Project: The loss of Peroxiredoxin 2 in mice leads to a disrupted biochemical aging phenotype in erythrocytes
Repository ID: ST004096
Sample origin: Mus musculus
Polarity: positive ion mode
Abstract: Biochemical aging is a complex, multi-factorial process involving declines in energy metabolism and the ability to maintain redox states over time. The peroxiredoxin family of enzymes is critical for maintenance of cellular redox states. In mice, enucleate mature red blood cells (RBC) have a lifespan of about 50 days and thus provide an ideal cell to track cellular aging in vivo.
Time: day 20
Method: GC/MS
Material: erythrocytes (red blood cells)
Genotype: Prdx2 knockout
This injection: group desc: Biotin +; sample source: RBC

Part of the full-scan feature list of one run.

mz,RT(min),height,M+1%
132.2,17.74,7.0e4,-
324.5,17.74,8.0e4,-
223.0,17.74,7.1e4,-
117.1,17.75,7.0e4,-
135.3,17.76,1.1e5,-
194.2,17.76,6.5e4,-
197.5,17.76,6.4e4,25
328.1,17.76,7.6e4,-
430.0,17.76,9.7e4,-
77.1,17.77,8.9e4,-
195.2,17.77,7.3e4,-
329.1,17.77,7.1e4,-
97.2,17.77,6.8e4,-
340.5,17.77,2.1e5,-
414.9,17.77,1.4e5,-
72.0,17.77,1.2e5,-
81.2,17.77,6.3e4,-
339.2,17.78,1.0e5,-
204.1,17.78,6.7e4,-
179.1,17.78,6.6e4,-
343.8,17.78,6.5e4,-
401.2,17.79,9.6e4,-
71.2,17.79,6.5e4,-
430.3,17.79,1.2e5,-
400.8,17.80,8.4e4,-
329.0,17.80,6.8e4,28
249.9,17.80,7.4e4,-
121.2,17.80,7.3e4,-
146.4,17.81,1.7e5,-
95.7,17.81,1.4e5,-
356.1,17.81,1.2e5,-
269.2,17.81,8.0e4,-
248.9,17.81,1.0e5,-
252.8,17.81,7.8e4,-
279.3,17.81,6.9e4,-
189.0,17.82,7.7e4,-
268.1,17.83,9.1e4,-
222.3,17.83,7.7e4,-
267.3,17.83,1.4e5,-
132.6,17.84,2.1e5,-
